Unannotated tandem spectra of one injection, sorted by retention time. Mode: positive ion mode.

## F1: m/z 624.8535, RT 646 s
158.962/5, 181.082/3
216.920/8, 226.951/8
477.988/3, 540.007/10
558.015/5, 622.029/100
623.031/19

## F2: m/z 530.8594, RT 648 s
64.976/19, 90.975/24
137.055/19, 158.961/79
197.076/12, 200.950/40
209.076/18, 211.096/15
216.921/18, 218.918/11
226.950/100, 237.106/9
252.876/17, 267.112/10
269.133/10, 271.117/10
311.149/11, 326.894/16
327.002/10, 328.893/9
361.791/12, 453.784/13
473.214/10, 528.280/17
528.460/10, 529.273/23

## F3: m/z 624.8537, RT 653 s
216.921/6, 226.950/14
352.895/3, 622.029/100
623.031/20

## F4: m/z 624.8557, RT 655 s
90.975/4, 123.041/6
158.962/6, 200.948/5
216.921/7, 226.951/12
477.986/3, 540.007/11
622.030/100, 623.036/20

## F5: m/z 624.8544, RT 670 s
123.039/3, 158.963/6
197.077/4, 216.922/10
218.918/3, 226.950/13
393.971/4, 477.992/6
540.007/13, 558.013/6
622.030/100, 623.033/17

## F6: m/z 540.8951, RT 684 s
90.976/5, 123.040/17
125.049/5, 137.058/17
179.099/9, 181.081/5
193.079/9, 195.065/5
195.102/12, 198.078/4
200.951/100, 208.889/4
209.079/9, 216.921/7
218.918/6, 223.101/7
226.946/7, 237.109/7
251.122/11, 293.133/9
297.126/5, 309.169/5
311.149/7, 323.105/4
336.924/19, 337.923/4
349.188/6, 351.176/5
404.916/4, 427.141/5
538.277/8, 538.314/6
539.260/13

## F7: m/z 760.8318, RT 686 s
90.975/13, 123.039/19
158.968/12, 200.952/10
216.921/30, 218.923/11
221.115/7, 226.949/100
229.101/6, 247.104/5
251.127/8, 284.910/6
288.150/8, 294.944/8
309.167/6, 311.149/6
333.167/7, 341.158/12
352.897/19, 353.886/6
354.893/12, 362.920/10
409.213/7, 420.886/15
425.212/8, 430.909/9
483.256/6, 757.603/6
758.589/6

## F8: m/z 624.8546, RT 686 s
90.975/4, 123.040/5
158.962/6, 200.951/7
216.922/8, 226.950/20
477.995/3, 540.004/11
621.413/3, 622.029/100
623.033/19

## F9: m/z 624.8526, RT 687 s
90.975/4, 158.963/7
200.954/4, 216.920/7
226.950/17, 540.004/7
622.030/100, 623.037/14

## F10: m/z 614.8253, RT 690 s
80.946/6, 83.059/6
90.976/12, 123.040/30
137.057/17, 158.963/22
179.068/7, 181.083/13
193.082/14, 195.098/21
197.077/20, 200.952/18
205.044/6, 206.892/8
209.078/13, 216.921/100
218.918/19, 223.094/9
226.949/84, 235.130/7
237.108/16, 243.942/8
251.122/10, 253.103/17
253.142/16, 267.122/8
272.973/10, 291.158/7
295.149/9, 307.150/6
309.170/10, 311.144/12
344.871/8, 352.897/8
611.355/8, 613.318/25

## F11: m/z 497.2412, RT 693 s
90.976/100, 108.048/5
123.041/26, 132.987/9
137.055/9, 158.963/48
161.096/5, 163.071/9
165.048/5, 179.892/5
181.084/6, 182.061/5
193.081/6, 195.095/11
197.074/6, 207.095/5
209.077/9, 221.110/7
223.094/6, 226.949/56
227.031/5, 235.130/6
237.111/12, 251.121/13
253.104/7, 265.104/6
281.137/6, 285.114/5
293.139/7, 318.785/7
321.134/5, 323.149/8
343.216/6, 347.182/7
364.783/5, 367.174/6

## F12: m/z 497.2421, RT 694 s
90.975/100, 107.008/6
123.041/25, 123.079/5
135.116/8, 137.053/12
158.961/60, 175.032/6
179.068/8, 181.083/11
193.083/10, 195.098/6
197.081/6, 205.126/6
209.076/8, 226.951/26
235.129/6, 237.107/8
251.083/8, 251.127/17
253.100/7, 253.143/7
265.102/6, 295.153/10
307.153/7, 309.165/10
318.791/6, 349.193/8
365.155/6, 365.203/7
407.248/7, 495.249/12

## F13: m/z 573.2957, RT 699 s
90.975/6, 123.038/6
137.058/6, 158.962/7
164.077/4, 167.031/4
181.084/5, 197.083/7
200.951/11, 209.075/4
216.918/7, 218.917/6
226.949/15, 230.982/5
237.110/6, 251.128/11
253.102/5, 269.149/4
279.114/4, 298.980/5
301.177/4, 307.148/4
311.149/5, 313.128/5
327.144/5, 379.152/4
393.228/4, 425.222/4
473.425/4, 570.310/4
570.363/4, 570.496/5
571.261/5, 571.337/9
571.413/5, 571.505/100

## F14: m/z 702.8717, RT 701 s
90.977/5, 121.063/5
123.035/7, 137.054/12
151.071/5, 158.964/12
159.035/6, 177.088/5
193.084/6, 195.096/6
197.077/5, 200.956/8
209.077/6, 211.094/4
219.136/5, 226.950/100
227.955/4, 235.128/4
240.098/5, 265.101/5
294.937/9, 337.158/6
362.927/16, 395.171/5
427.232/5, 430.913/10
633.463/4

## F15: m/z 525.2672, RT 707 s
83.058/20, 90.976/48
121.062/19, 123.040/100
125.019/14, 137.055/23
158.962/28, 164.080/15
165.053/16, 177.088/16
179.065/15, 179.102/19
181.082/26, 184.887/17
193.081/25, 195.099/22
197.078/26, 200.950/32
209.079/30, 211.092/20
221.078/16, 223.093/42
226.951/51, 237.109/49
238.113/14, 249.111/15
251.123/29, 252.877/17
277.141/13, 279.119/17
291.156/14, 295.148/27
522.270/14, 522.599/25
523.283/57, 523.595/14

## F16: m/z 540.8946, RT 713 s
90.975/4, 123.039/6
132.988/4, 158.962/10
162.996/4, 181.081/7
195.099/6, 197.076/7
200.952/100, 201.951/7
209.075/5, 216.922/16
218.928/3, 219.102/4
223.090/6, 224.096/4
226.953/11, 237.110/9
249.105/4, 251.085/4
256.257/5, 267.122/4
268.941/5, 283.112/6
293.135/5, 295.117/5
297.111/3, 311.140/3
336.924/25, 345.103/4
367.174/5, 404.928/7
409.229/3, 538.271/16
539.245/7, 539.286/13

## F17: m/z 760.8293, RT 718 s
123.040/7, 158.962/18
179.068/7, 191.069/6
195.097/6, 200.955/7
216.922/27, 218.918/18
223.092/7, 226.950/100
235.128/5, 243.956/6
253.102/5, 289.955/5
294.934/6, 341.016/5
352.893/16, 362.921/18
371.221/7, 420.886/28
422.881/16, 430.919/12
443.221/6, 488.873/10
489.889/6, 698.648/9
757.392/9, 757.638/6

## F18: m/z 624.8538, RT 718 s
90.976/5, 123.039/5
137.056/4, 158.963/5
195.099/4, 200.949/5
216.922/15, 226.949/18
393.962/5, 413.974/3
477.989/3, 540.008/7
558.010/4, 622.029/100
623.035/19

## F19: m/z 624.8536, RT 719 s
90.975/7, 123.039/6
158.963/10, 193.083/5
216.922/8, 218.919/3
226.950/20, 295.149/4
415.966/5, 477.987/4
540.008/7, 558.023/5
622.029/100, 623.038/17

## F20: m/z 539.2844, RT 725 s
64.976/6, 90.974/8
121.060/5, 125.018/6
132.989/5, 135.037/7
137.056/17, 138.066/5
181.046/5, 193.083/10
200.950/100, 216.922/6
223.091/6, 226.953/9
235.074/5, 235.131/11
237.113/8, 249.112/7
249.141/5, 251.088/6
256.266/8, 257.264/8
277.134/8, 277.179/6
281.133/5, 284.289/6
293.139/6, 294.153/5
295.152/6, 311.297/7
349.193/5, 351.182/7
391.204/7, 465.273/5
537.243/12, 537.305/9

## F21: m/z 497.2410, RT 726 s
83.059/6, 90.976/100
121.061/16, 123.041/26
137.057/7, 139.036/6
158.962/74, 163.071/14
164.080/6, 165.049/6
177.086/10, 179.064/4
179.103/6, 181.080/7
182.085/5, 195.099/5
197.077/10, 197.114/5
205.081/5, 207.064/7
207.100/7, 209.079/9
217.101/5, 226.951/44
228.955/4, 235.129/7
237.110/11, 251.124/5
277.134/6, 279.152/4
335.144/4, 367.206/4
371.145/4, 429.190/5
494.484/5, 495.309/5

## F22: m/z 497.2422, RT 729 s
90.975/100, 123.039/12
137.055/9, 149.056/5
158.963/74, 177.086/6
179.103/15, 181.082/13
191.104/7, 226.951/60
233.117/6, 235.096/5
237.076/6, 237.109/10
251.126/8, 253.105/6
263.124/7, 267.122/7
295.150/7, 317.165/7
336.801/9, 363.785/5
367.172/10, 369.175/6
495.218/7, 495.275/12

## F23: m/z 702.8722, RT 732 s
90.976/12, 103.012/4
123.039/6, 137.058/3
149.020/6, 158.963/14
181.082/6, 200.950/5
216.925/8, 218.915/5
226.950/100, 227.955/6
243.942/8, 251.127/4
279.119/4, 294.936/9
305.146/4, 311.147/4
351.174/4, 362.928/17
420.886/5, 430.911/8
672.403/4, 699.608/10

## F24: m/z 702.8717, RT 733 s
90.975/10, 123.039/5
137.057/6, 158.962/16
181.083/4, 200.951/11
205.045/4, 209.077/5
217.091/4, 218.915/6
226.922/4, 226.951/100
227.953/6, 253.137/5
294.940/8, 307.156/4
311.140/4, 362.928/25
430.919/7, 443.221/5
645.366/4, 699.603/6
699.638/9

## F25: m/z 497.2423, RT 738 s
90.976/63, 123.041/18
132.987/6, 137.057/12
158.962/100, 179.107/7
181.081/10, 209.073/5
216.921/5, 226.950/60
237.111/14, 251.128/18
252.128/7, 267.121/6
269.136/5, 295.113/7
311.146/9, 318.798/9
365.188/8, 409.234/5
418.350/5, 425.215/6

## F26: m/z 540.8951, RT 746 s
83.056/4, 123.042/4
137.057/5, 159.039/4
169.044/3, 179.103/4
181.083/10, 189.056/3
191.072/4, 193.092/4
195.096/4, 200.951/100
209.078/6, 210.081/4
211.136/3, 226.947/5
227.088/6, 235.131/3
237.105/4, 243.934/4
267.118/5, 272.970/3
277.136/6, 293.170/4
295.149/5, 309.170/4
311.293/4, 336.925/21
337.935/7, 341.147/4
404.913/6, 409.219/3
466.205/4, 479.224/4
538.262/6, 539.272/13

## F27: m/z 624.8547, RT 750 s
123.038/5, 158.963/6
181.080/4, 200.954/3
216.923/12, 226.950/20
237.111/4, 251.125/3
477.993/4, 540.009/13
622.029/100, 623.031/15

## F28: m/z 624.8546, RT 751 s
90.975/4, 123.039/5
137.060/4, 158.966/9
181.085/6, 195.097/3
197.075/5, 200.948/5
216.921/19, 218.920/10
226.951/32, 237.111/6
251.094/5, 253.106/6
267.123/3, 277.142/4
287.955/3, 319.181/3
331.952/6, 352.899/4
393.963/3, 394.222/3
409.180/3, 413.983/4
415.975/3, 455.992/3
475.996/5, 477.985/7
540.006/19, 541.012/5
622.029/100, 623.036/20

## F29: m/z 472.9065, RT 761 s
123.041/14, 124.044/6
137.054/14, 181.082/11
197.076/10, 200.951/100
218.919/6, 251.089/7
251.141/7, 271.118/6
281.101/6, 283.117/6
325.167/6, 336.918/6
339.142/6, 471.212/7
471.347/6

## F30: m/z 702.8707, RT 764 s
81.030/3, 90.973/4
121.059/3, 132.986/6
137.057/6, 158.962/22
200.952/4, 211.092/4
226.950/100, 253.104/6
294.933/5, 327.138/3
362.929/17, 371.171/4
430.907/6, 431.910/4
499.253/3, 699.617/6

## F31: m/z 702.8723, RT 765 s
90.977/7, 123.043/7
158.963/16, 197.079/4
200.947/3, 216.919/5
226.950/100, 227.955/4
251.120/4, 267.121/8
269.138/3, 288.938/3
294.940/6, 295.148/5
355.178/4, 362.926/33
363.922/5, 430.905/6
671.391/4, 699.607/7

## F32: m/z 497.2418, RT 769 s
78.972/5, 83.061/8
90.976/64, 121.063/10
123.040/11, 123.079/5
158.964/100, 161.017/5
162.992/5, 179.065/16
179.102/7, 189.045/5
193.088/8, 195.062/4
195.094/7, 226.948/76
227.955/5, 234.944/4
237.107/5, 239.088/7
251.119/7, 291.183/5
295.153/8, 311.107/4
351.180/5

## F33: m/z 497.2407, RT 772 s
90.976/88, 123.040/19
136.044/5, 158.963/100
159.966/5, 161.017/8
163.071/8, 175.036/5
179.067/7, 195.097/7
197.076/7, 208.106/6
209.074/6, 221.115/5
226.951/57, 237.110/7
251.121/9, 309.166/7
318.790/10, 368.176/5
494.243/6, 495.256/6

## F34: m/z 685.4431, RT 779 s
80.947/2, 90.975/3
97.102/2, 123.039/3
124.045/2, 153.050/2
158.962/5, 179.065/3
181.084/2, 193.079/4
200.951/2, 206.893/3
216.920/18, 217.926/2
218.920/3, 226.951/15
242.935/2, 253.104/4
265.106/3, 319.157/2
323.146/3, 325.170/2
343.144/3, 355.132/2
397.218/2, 411.146/2
683.598/3, 685.438/100

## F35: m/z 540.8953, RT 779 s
64.975/8, 82.947/6
123.039/16, 135.001/5
137.051/5, 179.066/7
181.087/7, 195.099/12
200.952/100, 209.081/6
226.949/5, 235.128/7
237.108/6, 251.138/6
253.103/7, 253.138/9
256.264/18, 267.116/6
279.153/9, 282.135/6
284.295/6, 293.139/5
295.115/7, 295.150/9
305.171/6, 307.154/6
311.295/19, 312.299/6
537.262/5, 539.282/6

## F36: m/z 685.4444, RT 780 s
90.977/2, 123.040/1
158.963/4, 181.084/3
193.082/3, 197.076/4
200.951/4, 209.079/1
216.922/12, 218.917/4
221.081/1, 226.951/11
237.111/2, 253.100/2
344.866/2, 349.190/2
352.890/1, 379.134/1
381.196/1, 391.213/1
407.236/1, 411.200/1
420.887/1, 683.555/1
683.628/2, 685.437/100

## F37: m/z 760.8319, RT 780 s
90.976/7, 123.041/9
136.006/5, 158.961/10
181.081/7, 200.952/14
216.919/37, 218.918/13
226.950/100, 227.952/7
243.939/5, 249.102/5
279.123/4, 284.910/5
336.932/5, 352.112/6
352.900/25, 353.152/5
354.895/11, 362.924/14
394.902/5, 420.884/23
425.201/7, 430.913/9
488.871/5, 757.376/4

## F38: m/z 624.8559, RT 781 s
90.975/5, 123.040/6
158.964/11, 200.950/5
216.921/12, 218.918/4
226.950/24, 237.105/3
323.142/3, 351.953/3
393.968/4, 475.989/4
477.988/5, 540.005/16
622.028/100, 623.034/15

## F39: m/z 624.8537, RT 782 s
123.040/5, 158.963/10
200.951/6, 216.923/10
226.951/20, 393.969/4
475.993/3, 477.988/4
540.002/13, 558.019/6
622.028/100, 623.033/15

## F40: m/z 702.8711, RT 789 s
90.975/7, 158.963/14
226.950/100, 362.925/13
430.911/6

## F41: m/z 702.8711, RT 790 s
90.976/9, 158.962/15
226.950/100, 294.938/5
362.926/20, 430.912/9
498.899/3

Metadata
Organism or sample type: Homo sapiens
Mass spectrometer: maXis
Run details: clinical group: Crohn's disease; material: feces
Study: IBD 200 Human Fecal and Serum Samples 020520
